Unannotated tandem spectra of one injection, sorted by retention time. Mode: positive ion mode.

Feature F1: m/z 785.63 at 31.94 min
683.205 100
743.305 72
767.388 50
727.362 43
499.339 37
768.416 35
475.225 33
473.443 31
657.110 30
739.350 30
460.893 29
667.170 28
754.242 28
318.679 24
747.850 23
723.329 19
376.123 19
349.265 17
437.289 15
434.286 15
485.656 15
670.906 15
553.168 14
509.577 13
382.247 13
550.594 12
481.419 11
396.360 11
727.875 11
726.448 11
398.868 11
447.112 10
703.503 10
309.253 10
701.544 10
681.450 9

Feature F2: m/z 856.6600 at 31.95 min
856.654 100
812.421 19
569.431 11
797.263 9
797.821 8
740.303 7
634.495 7
838.534 7
436.284 7
750.457 6
577.417 6
454.004 5
370.404 5
434.246 5
782.253 5
457.104 5
810.099 5
640.400 4
839.428 4
413.170 4
720.661 4
719.992 4
490.175 4
796.467 4
809.518 4
795.926 3
523.285 3
838.024 3
512.903 3
481.456 3
678.409 3
738.622 3
521.127 3
788.616 2
787.968 2
674.129 2

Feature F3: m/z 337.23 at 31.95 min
319.115 100
320.161 34
309.073 31
278.040 28
293.064 25
292.118 18
301.258 15
296.104 14
281.028 13
265.951 13
310.089 12
305.044 12
295.101 11
322.160 10
278.770 9
277.204 9
321.369 9
237.126 8
291.308 7
242.203 7
206.159 7
166.058 7
294.212 7
210.205 6
208.071 6
149.122 6
194.155 5
209.115 5
253.295 5
163.014 5
170.054 5
239.257 5
286.944 5
263.148 4
238.123 4
164.973 4

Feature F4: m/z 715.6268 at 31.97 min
697.187 100
672.334 56
569.294 48
657.454 46
559.466 40
671.622 30
668.776 28
656.753 28
571.309 25
611.691 25
527.369 24
474.262 23
595.459 21
414.255 21
365.359 21
354.407 20
381.932 19
442.407 19
520.502 19
679.210 19
687.365 19
630.826 18
472.174 18
685.394 18
654.560 17
592.802 17
688.415 17
601.434 16
546.468 16
418.867 15
554.468 15
648.069 13
425.398 13
548.180 13
343.369 12
274.777 11

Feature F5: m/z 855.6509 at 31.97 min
837.531 100
809.037 66
796.838 62
516.999 60
403.252 59
719.578 58
271.973 47
795.076 40
419.342 37
775.343 33
631.171 33
270.007 33
537.102 32
404.398 30
709.400 30
536.532 30
436.972 26
344.068 26
708.317 26
408.090 26
781.476 25
793.448 24
787.310 23
774.578 22
448.401 22
484.182 22
463.225 22
702.451 21
425.065 19
411.490 19
685.238 18
566.448 17
515.453 17
487.456 16
503.197 15
347.212 15

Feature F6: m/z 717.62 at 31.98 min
699.562 100
666.957 40
700.374 30
659.478 27
541.429 24
687.522 21
346.199 21
575.010 20
491.240 18
381.003 18
572.147 18
520.336 16
674.637 16
673.536 15
277.007 15
511.365 15
591.165 14
670.982 14
437.148 14
624.472 13
601.304 12
488.328 12
605.141 12
698.733 11
537.427 10
681.285 10
281.179 10
457.207 9
299.061 9
311.327 9
632.589 9
402.399 9
689.040 9
599.589 9
527.531 9
222.156 8

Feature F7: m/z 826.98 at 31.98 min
591.454 100
639.718 99
791.274 94
783.459 87
809.567 76
751.323 65
765.446 64
452.093 63
741.851 61
673.599 60
708.173 55
544.140 54
615.178 54
412.162 52
661.220 51
573.380 50
700.417 48
771.227 44
707.483 42
416.387 40
585.146 40
755.436 39
388.035 39
782.659 39
770.314 37
796.060 36
435.073 35
794.174 34
404.242 34
443.174 31
699.489 30
446.003 29
420.881 29
464.754 24
431.198 24
666.219 23

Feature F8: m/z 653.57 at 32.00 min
635.367 100
617.373 30
582.719 27
585.021 24
341.355 24
607.478 23
636.258 22
468.942 20
593.115 19
508.390 17
476.728 16
493.140 15
389.246 15
610.367 15
590.316 14
558.401 14
325.156 13
622.280 13
488.242 12
396.333 11
592.142 11
303.052 11
471.477 11
479.411 11
625.509 10
473.082 10
359.197 9
503.185 9
609.045 9
399.425 9
612.244 8
507.701 8
238.285 7
409.200 7
595.426 7
533.418 7

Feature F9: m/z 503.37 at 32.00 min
487.140 100
485.286 41
486.225 30
459.309 29
193.018 28
281.175 15
357.293 15
431.326 13
458.254 10
466.995 10
358.275 10
475.023 9
476.245 9
349.416 9
207.069 9
441.110 8
445.131 8
439.036 8
461.463 8
468.235 7
435.279 7
327.194 7
248.994 6
326.020 6
432.376 6
271.041 6
444.348 6
372.284 6
392.362 5
400.864 5
214.259 5
228.209 5
433.207 5
460.739 4
403.049 4
457.237 4

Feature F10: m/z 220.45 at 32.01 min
203.026 100
202.144 85
204.132 65
178.071 43
175.991 24
161.018 23
176.994 23
161.919 23
179.016 21
164.055 19
205.093 18
193.148 16
160.107 15
163.194 12
150.080 10
138.089 10
174.079 9
113.961 8
151.078 8
134.128 7
133.005 7
148.103 7
189.037 7
165.097 5
132.017 5
175.169 5
147.067 5
137.018 5
136.093 5
191.037 5
188.146 5
183.872 5
146.109 4
180.006 4
135.026 4
151.968 4

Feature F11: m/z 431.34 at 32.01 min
413.232 100
362.678 39
414.191 37
387.233 23
388.170 14
390.112 10
371.237 10
314.771 8
386.395 8
311.269 8
385.353 7
388.935 7
345.110 6
395.313 5
372.977 5
396.308 5
372.198 5
403.181 5
299.237 5
197.072 4
344.413 4
415.040 4
226.922 4
271.099 4
370.154 4
399.009 4
294.984 4
300.326 4
240.004 3
179.000 3
304.129 3
274.204 3
400.427 3
347.089 3
266.083 3
258.959 3

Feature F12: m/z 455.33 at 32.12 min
442.218 100
437.202 89
241.102 55
386.980 43
193.154 32
365.826 29
450.775 24
391.282 17
237.289 10
410.833 7
276.250 6
398.250 5

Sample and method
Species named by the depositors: Coral reef sea water
Instrument: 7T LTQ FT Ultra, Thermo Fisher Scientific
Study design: Dissolved organic matter in reef seawater was profiled to test how sponge metabolism changes its composition. Seawater entering (inhalant) and exiting (exhalent) two Caribbean sponge species was compared with off reef seawater.
Treatment: off reef seawater
Setting: near-shore hard bottom reef
Method: reverse phase LC, positive ESI, FT-ICR
Material: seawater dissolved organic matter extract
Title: MetaboLights MTBLS281 - GNPS Sponge exhalent seawater contains a unique chemical profile of dissolved organic matter
